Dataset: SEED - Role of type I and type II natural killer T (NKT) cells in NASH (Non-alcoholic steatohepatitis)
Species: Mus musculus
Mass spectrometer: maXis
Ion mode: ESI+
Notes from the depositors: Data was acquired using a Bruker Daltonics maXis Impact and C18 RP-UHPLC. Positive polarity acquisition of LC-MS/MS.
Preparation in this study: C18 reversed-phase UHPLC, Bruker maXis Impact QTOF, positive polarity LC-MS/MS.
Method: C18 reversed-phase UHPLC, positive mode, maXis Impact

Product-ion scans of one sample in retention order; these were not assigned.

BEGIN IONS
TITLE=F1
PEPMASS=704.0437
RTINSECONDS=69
602.0193 17
603.0336 4
644.0135 100
645.0138 17
END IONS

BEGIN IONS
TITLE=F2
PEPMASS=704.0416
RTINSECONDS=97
602.0236 13
643.9531 8
644.0110 100
645.0164 24
END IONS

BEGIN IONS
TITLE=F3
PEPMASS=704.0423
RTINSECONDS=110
84.0819 4
602.0170 13
644.0101 100
645.0170 11
646.0200 4
END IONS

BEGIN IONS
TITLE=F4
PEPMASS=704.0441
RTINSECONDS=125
602.0226 13
644.0095 100
645.0176 21
END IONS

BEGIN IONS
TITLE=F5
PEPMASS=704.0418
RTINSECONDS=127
84.0835 5
602.0190 9
644.0090 100
645.0220 12
END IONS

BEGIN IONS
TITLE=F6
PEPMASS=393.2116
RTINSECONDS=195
297.4899 11
308.4908 8
335.8707 5
371.0736 5
393.2097 100
END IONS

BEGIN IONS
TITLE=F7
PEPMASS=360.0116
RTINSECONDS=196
102.0932 13
180.0439 25
198.0582 20
208.0407 28
226.0523 17
250.0098 23
262.9203 12
301.0755 37
302.8824 15
317.0385 21
321.8869 13
335.0505 91
338.9107 16
353.0598 100
END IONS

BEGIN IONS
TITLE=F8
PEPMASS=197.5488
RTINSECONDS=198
92.0502 13
106.9921 10
108.0463 19
138.9650 12
140.9614 19
156.0146 10
156.9742 31
158.9706 20
168.9670 10
174.9823 100
176.9823 75
180.0453 32
192.9837 10
194.9919 25
END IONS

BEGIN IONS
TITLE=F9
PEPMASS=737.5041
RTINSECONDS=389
737.5018 100
END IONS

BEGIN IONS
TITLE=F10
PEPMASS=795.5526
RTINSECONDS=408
795.3811 5
795.4735 9
795.5469 100
END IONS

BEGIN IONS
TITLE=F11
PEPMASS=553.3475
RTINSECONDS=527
73.0312 6
87.0447 17
417.2371 4
530.8510 4
550.6329 9
553.3458 100
END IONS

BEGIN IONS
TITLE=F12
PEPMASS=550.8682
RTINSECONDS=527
87.0458 100
530.3391 22
END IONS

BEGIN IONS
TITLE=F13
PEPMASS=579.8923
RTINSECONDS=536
87.0447 100
262.8673 13
417.2440 14
559.3653 17
END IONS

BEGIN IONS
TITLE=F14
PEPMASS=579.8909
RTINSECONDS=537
80.9493 13
87.0445 100
203.1282 28
306.9071 11
559.3683 19
559.8763 11
END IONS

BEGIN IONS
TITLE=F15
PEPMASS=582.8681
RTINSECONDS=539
87.0450 30
559.3713 15
559.8647 14
582.8715 100
END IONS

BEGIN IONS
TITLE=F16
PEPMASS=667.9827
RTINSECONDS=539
117.0943 50
175.1344 82
622.0345 100
END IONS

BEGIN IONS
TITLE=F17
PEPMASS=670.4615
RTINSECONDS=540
311.3019 5
622.0292 6
670.4578 100
END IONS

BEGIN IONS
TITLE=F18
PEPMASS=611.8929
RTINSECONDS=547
87.0450 20
203.1311 4
341.1994 3
588.3885 8
588.8923 3
589.3979 5
611.8928 100
END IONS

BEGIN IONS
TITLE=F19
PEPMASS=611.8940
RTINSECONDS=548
87.0451 32
203.1309 4
371.2543 3
417.2462 2
457.2827 3
559.3716 3
588.3475 3
588.3953 11
588.8893 8
589.3751 3
591.3655 2
611.8926 100
END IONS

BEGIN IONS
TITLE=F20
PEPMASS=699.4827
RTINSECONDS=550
117.0933 13
158.9662 4
186.1271 5
311.2965 6
699.4816 100
END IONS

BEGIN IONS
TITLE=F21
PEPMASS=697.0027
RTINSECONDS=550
117.0922 100
175.1347 48
233.1801 69
311.2989 83
END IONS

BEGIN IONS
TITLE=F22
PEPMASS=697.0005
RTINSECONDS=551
90.9764 40
117.0903 100
233.1788 56
611.8953 33
648.6573 33
END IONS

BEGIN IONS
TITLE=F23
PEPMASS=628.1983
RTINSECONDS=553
73.0479 12
223.0660 58
224.0648 12
225.0467 20
285.0123 42
286.0136 12
299.0646 53
300.0631 15
355.0724 100
356.0746 31
357.0706 19
359.0311 27
371.1035 28
372.1044 12
END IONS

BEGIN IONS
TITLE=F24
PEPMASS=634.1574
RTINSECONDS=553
223.0663 13
224.0682 11
225.0613 11
286.0114 8
299.0660 12
300.0676 8
301.0662 17
302.0641 8
355.0700 9
356.0747 7
357.0707 28
358.0693 19
432.0965 8
634.1516 100
END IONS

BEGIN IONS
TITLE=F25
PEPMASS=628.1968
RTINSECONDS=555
73.0481 14
223.0651 66
224.0658 13
225.0458 23
281.0522 12
285.0129 48
299.0631 57
300.0652 18
355.0720 100
356.0728 32
357.0696 15
359.0309 25
360.0333 11
371.1054 24
END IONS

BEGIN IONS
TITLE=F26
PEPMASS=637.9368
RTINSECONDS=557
87.0448 100
117.0939 13
145.0878 8
158.9664 7
175.1328 7
203.1311 11
226.9521 14
417.2453 7
617.4079 23
617.9147 10
635.1501 15
END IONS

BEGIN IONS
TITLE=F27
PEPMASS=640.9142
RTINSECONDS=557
87.0450 29
184.8936 3
203.1323 5
283.2684 4
319.2126 3
417.2537 4
444.7810 3
617.4102 4
639.4130 3
640.9137 100
END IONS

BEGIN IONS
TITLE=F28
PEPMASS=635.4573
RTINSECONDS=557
87.0448 100
145.0864 13
158.9634 7
175.1343 11
203.1290 22
226.9543 13
233.1784 6
283.2650 5
633.1612 23
END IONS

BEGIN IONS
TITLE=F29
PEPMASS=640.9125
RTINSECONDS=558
87.0456 35
145.0875 3
203.1296 7
261.1735 3
311.3006 2
341.2004 2
417.2514 3
457.2867 2
475.2964 2
588.3936 2
617.4089 9
617.9094 8
618.4131 4
640.9142 100
END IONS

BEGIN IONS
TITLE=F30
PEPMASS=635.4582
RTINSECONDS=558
87.0456 100
99.0797 4
117.0937 7
145.0859 5
158.9665 6
175.1365 4
203.1291 12
226.9546 10
399.2372 5
533.3307 6
617.4078 5
633.0959 4
633.1553 14
633.4219 4
END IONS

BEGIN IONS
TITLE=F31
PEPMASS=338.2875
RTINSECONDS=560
134.0979 28
135.1014 2
266.1934 6
267.2014 8
268.2045 2
338.2872 100
END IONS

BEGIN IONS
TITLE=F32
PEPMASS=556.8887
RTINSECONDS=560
133.0861 40
157.1256 100
158.9652 63
215.1689 37
226.9581 40
240.9241 50
285.0121 41
553.8535 43
554.3852 49
END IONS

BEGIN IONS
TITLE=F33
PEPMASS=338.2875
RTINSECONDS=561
93.0692 1
95.0860 1
134.0986 26
135.1012 5
156.1425 1
226.1615 1
266.1928 7
267.1981 9
268.2036 1
338.2884 100
END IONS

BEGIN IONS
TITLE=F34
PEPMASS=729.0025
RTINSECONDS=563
117.0918 8
157.1052 6
175.1356 9
186.1277 9
393.3023 32
394.3054 8
727.4871 16
729.0029 100
END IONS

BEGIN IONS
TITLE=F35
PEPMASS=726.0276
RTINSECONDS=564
117.0929 100
175.1352 60
233.1785 51
393.3023 96
END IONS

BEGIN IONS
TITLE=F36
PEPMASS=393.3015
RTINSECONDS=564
90.9792 6
149.0237 8
184.8933 4
281.1760 14
393.3018 100
END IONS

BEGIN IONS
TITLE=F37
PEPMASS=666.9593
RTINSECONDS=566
87.0460 100
88.0485 10
117.0903 21
175.1375 15
184.8917 16
203.1298 30
233.1791 9
261.1697 12
341.1948 11
475.2917 9
646.4257 20
646.9380 15
END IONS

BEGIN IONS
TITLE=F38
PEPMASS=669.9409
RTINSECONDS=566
87.0454 23
184.8948 3
203.1305 6
341.2026 4
417.2523 3
646.4343 6
646.9310 4
666.7712 3
669.9392 100
END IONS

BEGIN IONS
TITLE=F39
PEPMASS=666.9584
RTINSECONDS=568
81.0334 6
87.0456 100
117.0909 6
175.1362 5
203.1315 16
319.2169 5
341.1952 6
359.2088 5
417.2494 5
475.2931 6
533.3398 5
646.4275 20
646.9364 11
649.4155 5
END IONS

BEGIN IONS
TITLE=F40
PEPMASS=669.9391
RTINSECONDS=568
87.0458 19
88.0492 2
145.0866 2
200.1261 3
203.1308 5
341.1996 3
417.2466 3
475.2934 2
591.3747 2
646.4324 8
646.9373 6
647.4324 2
649.4112 2
669.9372 100
END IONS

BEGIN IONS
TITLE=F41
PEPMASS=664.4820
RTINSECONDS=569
87.0456 100
88.0486 5
99.0816 5
117.0937 7
145.0888 5
158.9651 5
175.1375 8
200.1242 7
203.1310 30
261.1726 6
417.2491 6
457.2805 4
622.0348 13
646.4478 6
END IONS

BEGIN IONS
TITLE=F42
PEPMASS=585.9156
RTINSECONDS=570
115.0781 25
157.1240 81
184.8923 31
215.1724 42
565.3862 57
565.8892 27
582.8743 100
END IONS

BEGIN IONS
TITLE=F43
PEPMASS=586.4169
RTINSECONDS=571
99.0824 22
157.1256 100
158.1283 25
158.9683 25
175.1377 24
565.3960 64
565.8930 40
583.3956 29
END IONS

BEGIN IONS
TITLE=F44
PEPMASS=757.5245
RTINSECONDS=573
87.0455 5
117.0943 9
175.1358 5
757.5288 100
END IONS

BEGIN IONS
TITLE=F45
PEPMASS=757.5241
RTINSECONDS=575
99.0834 5
117.0935 13
175.1361 11
186.1261 5
226.9559 5
233.1753 4
757.5247 100
END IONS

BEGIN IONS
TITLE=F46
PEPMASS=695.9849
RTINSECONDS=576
87.0459 100
88.0481 12
99.0827 8
117.0934 14
145.0856 12
200.1236 25
203.1315 52
229.1481 9
261.1743 15
341.1997 9
352.8151 8
649.4156 8
675.4631 18
675.9616 10
END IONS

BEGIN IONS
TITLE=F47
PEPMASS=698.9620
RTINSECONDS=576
87.0454 27
117.0910 2
200.1279 2
203.1324 7
226.9524 3
229.1497 2
319.2089 2
341.1949 5
359.2039 2
475.2922 2
649.4273 2
675.4553 4
675.9490 2
698.9611 100
END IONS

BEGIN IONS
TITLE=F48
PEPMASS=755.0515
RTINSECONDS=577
117.0927 100
175.1347 39
186.1253 36
218.9206 33
END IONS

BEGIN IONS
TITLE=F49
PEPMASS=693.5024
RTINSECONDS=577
87.0455 100
88.0485 5
117.0931 10
145.0883 8
175.1361 6
203.1321 20
226.9544 8
233.1741 7
261.1744 6
341.1945 7
417.2531 5
475.2961 9
675.4542 6
691.4694 14
END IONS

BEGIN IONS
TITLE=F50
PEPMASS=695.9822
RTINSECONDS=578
87.0456 100
117.0945 6
145.0878 8
200.1245 9
203.1316 20
233.1807 8
261.1736 6
417.2527 6
475.2948 4
533.3326 5
649.4170 6
675.4557 11
675.9583 5
676.4620 6
END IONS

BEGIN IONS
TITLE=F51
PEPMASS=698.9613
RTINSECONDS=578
87.0458 23
145.0897 4
200.1257 2
203.1327 5
226.9568 2
261.1711 2
341.1964 2
417.2545 2
457.2824 2
475.2942 2
675.4549 4
675.9647 5
676.4626 2
698.9620 100
END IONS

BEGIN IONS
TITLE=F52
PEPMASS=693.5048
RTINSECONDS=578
87.0452 100
117.0933 12
145.0862 8
157.1264 7
200.1229 10
203.1316 34
226.9586 6
233.1766 6
341.2010 8
417.2522 7
475.2881 7
533.3291 5
675.4597 8
691.4550 5
END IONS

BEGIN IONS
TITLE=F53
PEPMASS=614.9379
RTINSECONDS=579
87.0461 65
157.1241 75
158.9688 52
240.9195 38
344.8202 43
362.8350 41
588.8979 42
611.3918 67
611.8972 100
612.4087 60
END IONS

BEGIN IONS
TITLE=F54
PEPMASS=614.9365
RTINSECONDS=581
87.0445 46
117.0929 42
157.1253 100
226.9512 19
295.1911 26
362.8268 26
371.2441 30
402.8189 21
444.7808 19
594.4100 66
594.9236 19
611.3998 45
611.9033 81
612.4032 66
END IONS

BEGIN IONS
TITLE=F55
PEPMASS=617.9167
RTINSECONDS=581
115.0761 6
157.1228 14
331.9598 9
393.9789 13
413.9821 10
415.9774 10
455.9911 10
476.0051 17
477.9962 28
540.0093 82
558.0219 27
594.4120 10
594.9207 7
617.9155 100
END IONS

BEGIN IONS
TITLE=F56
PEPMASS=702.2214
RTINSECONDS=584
223.0672 43
225.0476 22
285.0132 26
299.0669 42
355.0745 100
356.0750 36
357.0719 18
359.0325 65
371.1073 31
429.0947 35
698.4610 33
698.9620 95
699.4653 52
699.9628 21
END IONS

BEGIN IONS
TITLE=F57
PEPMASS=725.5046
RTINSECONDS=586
87.0457 100
115.0777 8
117.0939 12
145.0887 16
175.1357 7
203.1316 43
229.1495 7
233.1815 9
261.1730 16
287.1882 7
341.2019 8
417.2506 7
704.4761 17
704.9907 10
END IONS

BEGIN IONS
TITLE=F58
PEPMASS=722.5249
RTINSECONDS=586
87.0457 100
117.0934 23
145.0907 14
157.1262 9
175.1376 13
200.1256 19
203.1310 30
226.9531 9
233.1763 11
261.1729 19
262.1772 9
341.1991 12
533.3340 9
649.4158 9
END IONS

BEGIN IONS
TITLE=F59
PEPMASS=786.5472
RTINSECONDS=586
87.0456 10
117.0935 18
175.1364 11
186.1268 6
233.1789 8
291.2207 4
320.8628 4
783.5406 4
786.5528 100
END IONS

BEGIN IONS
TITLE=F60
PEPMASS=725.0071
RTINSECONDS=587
87.0459 100
117.0930 17
145.0888 8
175.1389 6
200.1251 7
203.1318 26
233.1784 7
319.2155 5
417.2518 5
475.2958 6
533.3406 5
649.4200 5
704.4824 10
704.9896 8
END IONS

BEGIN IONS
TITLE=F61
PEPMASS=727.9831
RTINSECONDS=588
87.0460 30
145.0884 2
200.1254 3
203.1318 8
261.1752 2
417.2531 3
649.4222 2
704.4763 3
704.9766 3
724.8190 2
725.1577 7
725.4965 5
725.8262 4
727.9846 100
END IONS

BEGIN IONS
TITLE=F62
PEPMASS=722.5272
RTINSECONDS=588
81.0314 5
87.0456 100
117.0929 15
145.0897 17
175.1359 5
200.1243 11
203.1317 21
233.1772 10
261.1733 13
319.2168 5
341.1981 5
359.2097 7
704.4813 6
707.4640 7
END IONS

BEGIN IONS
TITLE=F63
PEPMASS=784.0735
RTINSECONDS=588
117.0941 100
175.1340 40
186.1254 31
226.9546 41
END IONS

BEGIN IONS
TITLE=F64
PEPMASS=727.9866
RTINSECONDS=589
87.0458 26
145.0886 3
203.1321 8
261.1720 3
341.1959 3
475.2959 3
704.4846 3
704.9845 4
724.8301 5
725.1638 4
725.4926 3
725.8361 3
726.1643 2
727.9875 100
END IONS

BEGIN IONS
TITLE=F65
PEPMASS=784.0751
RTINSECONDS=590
87.0468 48
117.0900 56
175.1340 100
226.9588 51
420.8640 53
END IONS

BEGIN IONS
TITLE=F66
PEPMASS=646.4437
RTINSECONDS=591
99.0822 2
157.1043 2
157.1283 10
184.8912 2
623.4333 4
623.9391 9
646.4406 100
END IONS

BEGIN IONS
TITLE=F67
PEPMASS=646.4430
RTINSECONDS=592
99.0844 5
115.0771 3
157.1266 6
158.1291 2
215.1691 4
226.9564 2
306.9029 2
353.2364 2
371.2414 3
429.2899 3
469.3208 2
623.4438 7
623.9446 5
646.4410 100
END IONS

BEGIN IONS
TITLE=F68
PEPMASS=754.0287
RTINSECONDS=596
87.0464 100
117.0940 20
145.0888 15
157.1288 8
175.1383 13
200.1258 13
203.1315 34
226.9560 9
229.1463 9
233.1806 9
258.1649 7
261.1791 9
733.5047 7
734.0017 9
END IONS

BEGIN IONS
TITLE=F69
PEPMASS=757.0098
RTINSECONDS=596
81.0317 2
87.0463 22
117.0924 2
145.0899 4
158.9706 2
200.1279 3
203.1344 6
226.9601 2
229.1471 2
261.1727 3
341.1971 2
533.3410 2
573.3766 2
757.0107 100
END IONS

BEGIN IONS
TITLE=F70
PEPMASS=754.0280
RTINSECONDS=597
81.0339 7
87.0460 100
117.0942 10
145.0894 9
175.1380 8
200.1264 15
203.1324 28
233.1787 7
261.1739 13
319.2169 11
341.2030 6
359.2104 6
733.5032 12
734.0061 6
END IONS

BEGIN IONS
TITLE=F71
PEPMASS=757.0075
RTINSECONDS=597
87.0457 24
145.0892 3
200.1249 4
203.1333 8
226.9579 2
255.1642 2
258.1681 1
261.1764 2
341.2014 2
417.2554 2
649.4267 1
733.4977 3
734.0073 3
757.0076 100
END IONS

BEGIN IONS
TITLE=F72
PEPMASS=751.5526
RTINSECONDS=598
87.0458 100
117.0938 14
145.0900 16
175.1386 8
200.1268 6
203.1335 26
229.1477 8
233.1791 6
261.1751 10
399.2470 6
417.2549 8
591.3775 7
649.4244 5
733.5045 6
END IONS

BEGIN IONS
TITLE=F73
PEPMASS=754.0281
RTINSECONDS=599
81.0336 6
87.0460 100
117.0929 13
145.0873 10
200.1264 12
203.1323 25
226.9575 6
229.1477 5
261.1762 9
319.2186 7
341.1981 6
417.2534 11
733.5052 11
734.0110 6
END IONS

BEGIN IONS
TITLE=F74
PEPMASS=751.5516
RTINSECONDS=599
87.0461 100
99.0824 6
117.0924 9
145.0899 8
175.1380 10
200.1259 12
203.1313 28
226.9595 5
233.1829 7
261.1743 11
341.1983 7
417.2474 7
475.2958 8
591.3796 8
END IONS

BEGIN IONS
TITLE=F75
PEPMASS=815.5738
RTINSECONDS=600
117.0950 4
175.1370 14
186.1275 7
215.1491 6
226.9546 6
233.1770 4
813.5259 4
815.5766 100
END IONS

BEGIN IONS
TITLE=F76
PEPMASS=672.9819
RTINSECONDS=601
87.0461 16
99.0834 22
117.0932 18
157.1254 62
215.1686 21
362.8360 14
652.4689 15
669.4396 100
669.9455 94
670.3933 13
670.4440 52
END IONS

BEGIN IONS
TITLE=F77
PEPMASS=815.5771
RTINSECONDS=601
99.0826 5
117.0931 8
157.1054 8
175.1338 9
186.1245 8
216.9281 7
226.9551 7
313.2025 6
815.5743 100
END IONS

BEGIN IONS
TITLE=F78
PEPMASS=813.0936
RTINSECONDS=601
87.0469 51
115.0796 36
117.0948 100
118.0975 39
157.1112 40
175.1348 45
226.9576 51
233.1820 47
244.1707 37
END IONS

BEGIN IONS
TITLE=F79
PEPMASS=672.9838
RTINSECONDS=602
87.0466 18
99.0821 26
115.0768 23
157.1263 100
177.1224 16
215.1688 15
527.3645 15
607.4285 20
652.4568 19
652.9620 20
669.4396 93
669.9442 94
670.4487 40
670.9529 20
END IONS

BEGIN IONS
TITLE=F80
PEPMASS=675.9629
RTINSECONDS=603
87.0470 2
99.0822 3
157.1257 15
158.1279 2
184.8898 2
215.1674 3
371.2511 2
607.4293 2
652.4591 6
652.9570 3
653.4612 2
654.4417 4
675.9620 100
END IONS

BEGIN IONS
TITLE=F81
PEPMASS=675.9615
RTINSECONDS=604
87.0448 3
115.0769 4
157.1252 13
200.9549 2
216.9249 2
226.9558 2
309.2807 2
371.2473 5
469.3229 2
607.4244 3
652.4525 7
652.9594 3
673.4324 2
675.9617 100
END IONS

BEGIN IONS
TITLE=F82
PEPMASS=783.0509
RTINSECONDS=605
87.0467 100
88.0517 14
145.0885 16
157.1286 20
175.1369 19
203.1318 53
226.9554 14
229.1478 13
233.1766 12
261.1743 27
417.2549 11
429.2834 11
649.4296 14
762.5233 15
END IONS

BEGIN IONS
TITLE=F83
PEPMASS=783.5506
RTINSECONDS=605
87.0462 100
99.0827 7
117.0927 12
145.0876 13
175.1349 6
200.1247 20
203.1312 30
226.9533 6
233.1812 14
258.1621 6
261.1733 13
319.2177 7
341.2015 6
783.5414 14
END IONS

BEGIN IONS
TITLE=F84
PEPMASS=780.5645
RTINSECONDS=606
87.0459 100
88.0507 8
117.0938 9
145.0878 11
175.1361 13
200.1233 8
203.1331 21
216.9270 9
226.9588 7
229.1451 10
233.1827 6
261.1763 8
316.2138 6
417.2509 7
END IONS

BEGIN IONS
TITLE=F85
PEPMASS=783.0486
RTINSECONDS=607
87.0462 100
117.0938 15
145.0885 14
157.1261 6
175.1369 11
200.1268 18
203.1326 34
229.1474 6
233.1791 7
261.1737 16
319.2183 12
341.1974 8
417.2549 9
762.5306 9
END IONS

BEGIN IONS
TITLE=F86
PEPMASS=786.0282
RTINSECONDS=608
87.0461 23
145.0901 3
200.1264 5
203.1326 7
229.1493 2
261.1723 3
319.2147 2
341.1971 2
417.2480 2
762.5228 3
763.0284 2
783.0510 2
783.5522 4
786.0295 100
END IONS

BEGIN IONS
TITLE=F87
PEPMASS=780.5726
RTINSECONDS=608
81.0328 8
87.0461 100
88.0493 8
117.0939 22
145.0887 15
175.1369 13
200.1257 19
203.1326 30
229.1475 9
233.1788 9
261.1743 13
319.2198 8
417.2520 8
591.3807 7
END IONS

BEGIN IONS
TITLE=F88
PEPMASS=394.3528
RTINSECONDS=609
90.9789 4
134.0989 15
135.1030 2
158.9686 2
184.8900 2
226.9566 2
322.2595 13
323.2631 7
324.2686 1
394.3535 100
END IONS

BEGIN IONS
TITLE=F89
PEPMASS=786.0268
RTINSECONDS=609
87.0461 21
145.0901 3
200.1252 5
203.1308 7
229.1473 2
261.1739 4
319.2176 2
341.2026 3
359.2120 2
475.2962 2
762.5242 3
783.5442 3
784.0648 2
786.0292 100
END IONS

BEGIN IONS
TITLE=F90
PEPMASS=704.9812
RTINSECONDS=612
99.0845 2
115.0779 6
157.1260 11
158.1337 2
177.1244 5
206.1467 4
215.1680 3
223.0689 3
226.9562 13
355.0750 3
362.9375 4
429.2908 4
681.4875 5
704.9842 100
END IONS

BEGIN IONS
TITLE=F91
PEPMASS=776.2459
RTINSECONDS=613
87.0459 21
223.0669 29
225.0498 15
285.0145 17
299.0656 55
300.0682 15
355.0753 100
356.0777 33
357.0754 24
359.0369 40
371.1075 40
372.1103 19
373.0928 15
429.0950 29
END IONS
